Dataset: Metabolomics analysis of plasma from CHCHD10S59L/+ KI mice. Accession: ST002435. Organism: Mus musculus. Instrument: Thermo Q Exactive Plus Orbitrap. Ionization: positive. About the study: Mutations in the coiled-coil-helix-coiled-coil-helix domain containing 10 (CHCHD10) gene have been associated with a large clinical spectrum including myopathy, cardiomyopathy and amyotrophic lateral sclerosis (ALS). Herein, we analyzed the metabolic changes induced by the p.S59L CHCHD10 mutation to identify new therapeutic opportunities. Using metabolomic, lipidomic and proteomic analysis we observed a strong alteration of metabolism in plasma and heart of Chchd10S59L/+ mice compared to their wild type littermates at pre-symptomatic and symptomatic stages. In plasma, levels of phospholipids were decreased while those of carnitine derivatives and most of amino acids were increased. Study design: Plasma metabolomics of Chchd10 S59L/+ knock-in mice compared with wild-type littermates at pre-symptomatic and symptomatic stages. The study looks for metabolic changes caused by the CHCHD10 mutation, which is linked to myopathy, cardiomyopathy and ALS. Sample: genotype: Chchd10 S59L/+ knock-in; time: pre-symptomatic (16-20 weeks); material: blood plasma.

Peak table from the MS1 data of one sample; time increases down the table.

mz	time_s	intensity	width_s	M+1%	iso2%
112.084	74	8.4e5	3	-	-
186.113	74	7.3e5	2	-	-
113.060	74	6.9e5	2	-	-
487.310	74	1.8e6	3	-	-
613.549	74	1.3e6	2	-	-
585.521	74	1.2e6	3	-	-
368.221	74	1.1e6	2	-	-
144.139	74	7.8e5	2	-	-
306.243	74	7.3e5	6	-	-
168.102	74	6.9e5	5	-	-
99.045	74	5.5e5	3	-	-
128.107	75	2.2e6	5	-	-
312.290	75	1.8e6	3	-	-
308.296	75	1.8e6	4	-	-
175.112	75	1.8e6	3	-	-
211.157	75	1.4e6	2	-	-
71.086	75	1.4e6	5	-	-
438.359	75	1.2e6	3	-	-
151.148	75	1.1e6	8	-	-
195.175	75	9.1e5	3	-	-
238.217	75	8.7e5	4	-	-
132.081	75	7.9e5	4	-	-
99.081	75	7.9e5	10	-	-
184.142	75	7.8e5	3	-	-
141.128	75	2.0e6	4	-	-
97.065	75	2.0e6	4	-	-
72.045	75	1.5e6	1	-	-
167.143	75	1.4e6	4	-	-
72.285	75	1.1e6	2	-	-
71.085	75	7.3e5	7	-	-
300.254	75	1.2e6	3	-	-
348.291	75	1.0e6	3	-	-
340.286	75	8.9e5	4	-	-
111.117	75	7.4e5	6	-	-
252.241	75	1.6e6	3	-	-
609.522	75	1.5e6	4	-	-
322.275	75	1.2e6	3	-	-
414.323	75	9.9e5	3	-	-
83.050	75	9.7e5	5	-	-
338.270	75	9.6e5	4	-	-
179.107	75	7.2e5	3	-	-
102.092	75	4.9e5	3	-	-
606.358	76	1.2e6	2	-	-
491.458	76	1.1e6	3	-	-
179.180	76	1.1e6	4	-	-
326.270	76	1.0e6	4	-	-
316.225	76	9.5e5	3	-	-
247.206	76	8.9e5	5	-	-
308.259	76	8.5e5	3	-	-
333.207	76	7.8e5	4	-	-
408.239	76	6.6e5	2	-	-
187.149	76	5.6e5	1	-	-
334.215	76	2.1e6	2	-	-
210.186	76	1.6e6	6	-	-
157.142	76	1.6e6	3	-	-
265.217	76	1.2e6	3	-	-
593.526	76	9.6e5	3	-	-
194.118	76	8.7e5	7	-	-
613.493	76	8.6e5	2	-	-
264.234	76	8.0e5	3	-	-
740.810	76	7.1e5	2	-	-
445.263	76	7.1e5	2	-	-
572.353	76	1.8e6	2	-	-
271.228	76	1.8e6	3	-	-
224.084	76	1.4e6	4	-	-
300.290	76	1.4e6	4	-	-
219.211	76	1.3e6	4	-	-
165.164	76	1.2e6	7	-	-
512.417	76	9.1e5	2	-	-
236.084	76	8.6e5	3	-	-
558.374	76	8.5e5	2	-	-
353.105	76	8.3e5	1	-	-
249.222	76	8.2e5	6	-	-
207.175	76	7.4e5	9	-	-
146.060	76	1.9e6	3	-	-
591.511	76	1.7e6	2	-	-
125.016	76	1.6e6	3	-	-
437.412	76	1.4e6	3	42	-
348.151	76	1.4e6	2	-	-
209.055	76	1.3e6	3	-	-
253.144	76	1.2e6	6	-	-
342.265	76	1.2e6	5	-	-
225.222	76	1.1e6	3	-	-
574.369	76	1.1e6	2	-	-
377.327	76	1.1e6	2	-	-
95.050	76	9.7e5	6	-	-
158.154	76	8.6e5	6	-	-
327.301	76	7.6e5	3	-	-
357.239	76	5.6e5	2	-	-
354.312	76	5.6e5	2	-	-
394.354	77	1.5e6	3	-	-
235.206	77	1.4e6	3	-	-
328.285	77	1.3e6	6	-	-
308.280	77	1.0e6	2	-	-
72.024	77	3.5e5	2	-	-
291.254	77	2.1e6	3	-	-
332.221	77	2.1e6	3	-	-
322.159	77	1.9e6	3	-	-
340.250	77	1.0e6	5	-	-
378.162	77	9.9e5	3	-	-
266.249	77	9.8e5	5	-	-
556.359	77	8.9e5	3	-	-
364.251	77	7.5e5	3	-	-
573.357	77	7.1e5	1	-	-
607.506	77	1.4e6	4	43	-
314.233	77	1.1e6	5	-	-
363.311	77	1.1e6	2	-	-
217.196	77	1.1e6	4	-	-
112.076	77	8.5e5	47	-	-
362.167	77	8.3e5	2	-	-
190.050	77	6.2e5	2	-	-
410.364	77	5.7e5	2	-	-
309.207	77	4.6e5	6	-	-
354.301	78	1.5e6	2	-	-
224.202	78	1.2e6	5	-	-
380.338	78	1.2e6	3	-	-
307.239	78	9.2e5	2	-	-
324.254	78	7.9e5	4	-	-
152.071	78	4.0e5	2	-	-
258.207	78	1.6e6	3	-	-
191.180	78	1.5e6	2	-	-
325.250	78	1.2e6	4	-	-
268.192	78	1.2e6	2	-	-
236.201	78	1.0e6	3	-	-
403.216	78	8.7e5	2	-	-
169.086	78	8.0e5	5	-	-
625.517	78	7.7e5	3	-	-
225.186	78	5.6e5	2	-	-
290.160	78	5.1e5	2	-	-
222.186	78	4.9e5	2	-	-
127.076	78	4.7e5	3	-	-
235.170	78	3.7e5	2	-	-
458.349	78	2.2e6	2	28	-
483.380	78	1.5e6	3	-	-
144.983	78	1.4e6	2	-	-
433.380	78	1.2e6	5	-	-
298.238	78	1.1e6	4	-	-
177.164	78	1.0e6	2	-	-
219.175	78	1.0e6	3	-	-
116.053	78	1.0e6	3	-	-
207.123	78	8.7e5	3	-	-
272.223	78	8.5e5	3	-	-
283.203	78	8.0e5	2	-	-
187.149	78	6.8e5	3	-	-
252.233	78	6.4e5	3	-	-
224.092	78	6.3e5	2	-	-
238.100	78	6.0e5	4	-	-
300.218	78	4.9e5	4	-	-
321.182	78	4.6e5	2	-	-
284.223	78	2.0e6	4	20	-
223.170	78	1.7e6	3	-	-
272.259	78	1.4e6	5	-	-
217.155	78	1.1e6	2	-	-
205.159	78	7.2e5	4	-	-
329.187	78	6.5e5	2	-	-
313.192	78	5.8e5	2	-	-
348.254	78	4.4e5	2	-	-
214.156	79	2.1e6	5	-	-
274.181	79	1.5e6	2	-	-
623.502	79	1.2e6	2	54	-
738.537	79	1.1e6	3	65	-
511.412	79	1.0e6	2	-	-
373.307	79	9.6e5	3	-	-
347.223	79	9.2e5	2	-	-
274.217	79	8.7e5	5	-	-
285.124	79	8.1e5	3	-	-
278.212	79	7.4e5	4	-	-
251.128	79	7.4e5	4	-	-
423.396	79	5.6e5	3	-	-
146.981	79	5.6e5	2	-	-
356.244	79	5.1e5	3	-	-
309.254	79	5.0e5	2	-	-
539.443	79	5.0e5	2	-	-
716.569	79	4.8e5	1	-	-
196.170	79	1.8e6	7	-	-
421.380	79	1.2e6	3	-	-
462.268	79	1.1e6	3	-	-
342.229	79	1.0e6	4	-	-
690.554	79	8.9e5	2	-	-
302.176	79	8.4e5	2	-	-
251.086	79	7.3e5	3	-	-
182.986	79	6.9e5	5	-	-
223.989	79	4.8e5	5	-	-
353.281	79	3.8e5	3	-	-
251.165	79	3.8e5	2	-	-
380.244	79	3.2e5	2	-	-
259.206	79	2.0e6	3	24	-
425.412	79	2.0e6	2	26	-
407.174	79	1.5e6	2	-	-
242.176	79	1.4e6	4	-	-
452.396	79	1.3e6	3	-	-
266.212	79	1.3e6	3	-	-
280.092	79	1.3e6	3	-	-
336.253	79	1.3e6	8	-	-
391.179	79	1.1e6	5	-	-
290.176	79	1.1e6	2	-	-
639.496	79	8.2e5	3	-	-
186.113	79	7.8e5	3	-	-
178.100	79	7.5e5	2	-	-
264.160	79	7.2e5	4	-	-
249.186	79	6.5e5	4	-	-
325.221	79	5.8e5	5	-	-
330.228	79	5.7e5	3	-	-
409.172	79	5.4e5	2	-	-
267.196	79	5.3e5	3	-	-
252.196	79	5.1e5	3	-	-
221.154	79	5.0e5	3	-	-
621.485	79	4.6e5	3	-	-
335.240	79	4.6e5	3	-	-
280.192	79	4.3e5	3	-	-
235.133	79	4.1e5	6	-	-
263.128	79	4.1e5	3	-	-
222.069	79	1.8e6	2	-	-
185.165	79	1.6e6	3	-	-
315.135	79	1.2e6	3	-	-
197.154	79	8.4e5	3	-	-
252.160	79	7.9e5	6	-	-
224.066	79	6.8e5	2	-	-
282.207	79	6.6e5	4	-	-
248.165	79	6.3e5	3	-	-
120.081	79	4.7e5	2	-	-
205.123	79	3.8e5	3	-	-
359.328	80	1.5e6	3	29	-
451.392	80	1.1e6	3	-	-
166.087	80	9.7e5	6	-	-
381.349	80	7.3e5	2	-	-
306.171	80	5.3e5	2	-	-
471.381	80	5.3e5	2	-	-
269.187	80	4.8e5	2	-	-
358.223	80	4.6e5	3	-	-
371.291	80	4.4e5	3	-	-
350.210	80	4.4e5	2	-	-
288.197	80	4.3e5	3	-	-
215.165	80	3.6e5	1	-	-
334.236	80	2.2e6	6	-	-
275.179	80	2.0e6	2	-	-
177.047	80	1.6e6	2	-	-
298.165	80	8.8e5	3	-	-
292.111	80	8.2e5	2	-	-
338.281	80	7.5e5	3	-	-
201.149	80	7.2e5	2	-	-
111.045	80	5.9e5	6	-	-
317.187	80	5.2e5	4	-	-
552.485	80	5.2e5	2	-	-
469.401	80	4.5e5	2	-	-
264.196	80	4.2e5	2	-	-
236.165	80	4.2e5	2	-	-
540.235	80	4.1e5	2	-	-
304.192	80	3.9e5	3	-	-
389.197	80	3.9e5	1	-	-
150.128	80	3.3e5	3	-	-
177.128	80	1.2e6	9	-	-
305.187	80	1.1e6	2	-	-
238.181	80	7.2e5	4	-	-
223.053	80	7.0e5	2	-	-
309.218	80	5.5e5	2	-	-
700.575	80	5.3e5	2	-	-
130.123	80	5.2e5	1	-	-
348.216	80	4.9e5	3	-	-
197.118	80	4.8e5	6	-	-
136.076	80	4.7e5	4	-	-
376.206	80	4.4e5	1	-	-
179.044	80	4.2e5	2	-	-
138.128	80	1.9e6	3	-	-
453.407	80	1.8e6	2	26	-
230.176	80	1.2e6	4	-	-
268.074	80	1.2e6	2	-	-
312.218	80	1.1e6	3	-	-
242.139	80	6.3e5	6	-	-
266.176	80	6.1e5	6	-	-
201.106	80	5.7e5	2	-	-
223.133	80	4.9e5	3	-	-
509.396	80	4.1e5	3	-	-
344.244	81	2.0e6	5	20	-
183.150	81	1.8e6	2	-	-
214.144	81	1.6e6	7	-	-
179.107	81	1.0e6	5	-	-
230.139	81	9.6e5	2	-	-
256.155	81	7.4e5	2	-	-
293.096	81	7.1e5	2	-	-
301.119	81	7.0e5	2	-	-
222.150	81	6.9e5	3	-	-
166.123	81	5.8e5	5	-	-
176.107	81	5.7e5	2	-	-
251.176	81	5.2e5	2	-	-
495.381	81	4.8e5	3	-	-
301.156	81	4.2e5	2	-	-
141.959	81	4.1e5	6	-	-
221.118	81	4.0e5	3	-	-
329.187	81	3.2e5	2	-	-
250.142	81	1.1e6	2	-	-
187.133	81	9.6e5	4	-	-
240.160	81	7.3e5	5	-	-
280.155	81	6.8e5	3	-	-
211.133	81	6.5e5	10	-	-
281.187	81	5.1e5	5	-	-
192.139	81	5.0e5	7	-	-
299.197	81	4.8e5	2	-	-
309.182	81	4.4e5	2	-	-
243.207	81	4.3e5	1	-	-
145.101	81	2.0e6	4	-	-
203.128	81	1.7e6	2	-	-
209.118	81	1.2e6	4	-	-
258.171	81	9.7e5	2	-	-
185.118	81	9.6e5	5	-	-
199.133	81	8.5e5	2	-	-
251.201	81	7.6e5	3	-	-
461.373	81	6.6e5	2	-	-
331.268	81	6.1e5	3	-	-
164.144	81	5.4e5	2	-	-
229.144	81	5.1e5	2	-	-
277.192	81	4.0e5	1	-	-
521.358	81	3.7e5	1	-	-
168.139	82	2.2e6	3	-	-
437.375	82	2.1e6	2	-	-
586.379	82	1.3e6	2	38	-
496.422	82	1.3e6	2	-	-
353.317	82	1.3e6	2	-	-
379.179	82	1.1e6	2	-	-
180.139	82	1.0e6	2	-	-
469.365	82	7.6e5	4	-	-
220.131	82	6.7e5	1	-	-
447.359	82	6.6e5	3	-	-
297.182	82	5.9e5	3	-	-
423.359	82	5.3e5	3	-	-
152.071	82	4.5e5	2	-	-
489.367	82	3.9e5	2	-	-
482.406	82	2.2e6	3	30	-
467.386	82	2.1e6	3	-	-
465.370	82	2.1e6	3	29	-
169.134	82	1.3e6	2	-	-
455.386	82	1.1e6	2	-	-
271.202	82	8.8e5	2	-	-
350.232	82	7.4e5	8	-	-
282.171	82	4.3e5	4	-	-
212.092	82	1.2e6	2	-	-
151.097	82	9.9e5	1	-	-
217.192	82	8.9e5	2	-	-
224.186	82	8.8e5	1	-	-
279.171	82	7.6e5	5	-	-
113.060	82	4.8e5	4	-	-
99.045	82	4.1e5	3	-	-
216.196	82	2.2e6	2	-	-
174.055	82	1.6e6	2	-	-
85.066	82	1.6e6	5	-	-
481.365	82	1.5e6	3	-	-
330.247	82	1.4e6	2	-	-
409.344	82	1.3e6	2	-	-
65.039	82	9.5e5	2	-	-
340.213	82	6.5e5	8	-	-
59.037	82	5.0e5	2	-	-
250.181	82	3.5e5	3	-	-
71.050	83	1.9e6	3	-	-
191.107	83	1.9e6	4	-	-
558.347	83	1.7e6	2	45	-
167.107	83	1.5e6	5	-	-
435.359	83	9.6e5	4	-	-
463.354	83	9.4e5	3	-	-
227.128	83	9.1e5	2	-	-
497.360	83	7.8e5	3	-	-
673.499	83	6.7e5	2	-	-
411.359	83	6.2e5	1	-	-
761.064	83	4.6e5	2	-	-
512.417	83	2.0e6	2	38	-
526.432	83	1.7e6	2	-	-
80.050	83	1.2e6	3	-	-
540.448	83	1.2e6	2	-	-
439.355	83	1.1e6	3	-	-
644.476	83	1.1e6	2	-	-
113.097	83	9.1e5	3	-	-
377.200	83	7.9e5	2	-	-
356.255	83	7.3e5	1	-	-
782.575	83	7.3e5	2	98	-
106.066	83	7.2e5	2	-	-
615.121	83	7.0e5	3	136	-
238.144	83	6.7e5	5	-	-
299.270	83	6.1e5	2	-	-
177.092	83	5.9e5	6	-	-
529.308	83	5.9e5	1	-	-
393.312	83	5.2e5	2	-	-
668.826	83	5.1e5	2	-	-
653.815	83	5.0e5	2	-	-
413.302	83	4.7e5	4	-	-
303.138	83	4.7e5	2	-	-
332.280	83	4.5e5	2	-	-
260.150	83	4.4e5	3	-	-
199.181	83	4.1e5	3	-	-
369.276	83	2.1e6	2	-	-
546.401	83	1.8e6	2	-	-
395.292	83	1.7e6	2	-	-
100.113	83	1.7e6	2	-	-
467.349	83	1.5e6	2	-	-
383.292	83	1.3e6	2	-	-
285.255	83	1.2e6	2	-	-
115.055	83	1.2e6	3	-	-
224.129	83	1.2e6	2	-	-
570.459	83	1.2e6	2	-	-
212.129	83	1.1e6	5	-	-
451.354	83	1.1e6	3	-	-
688.505	83	1.0e6	2	-	-
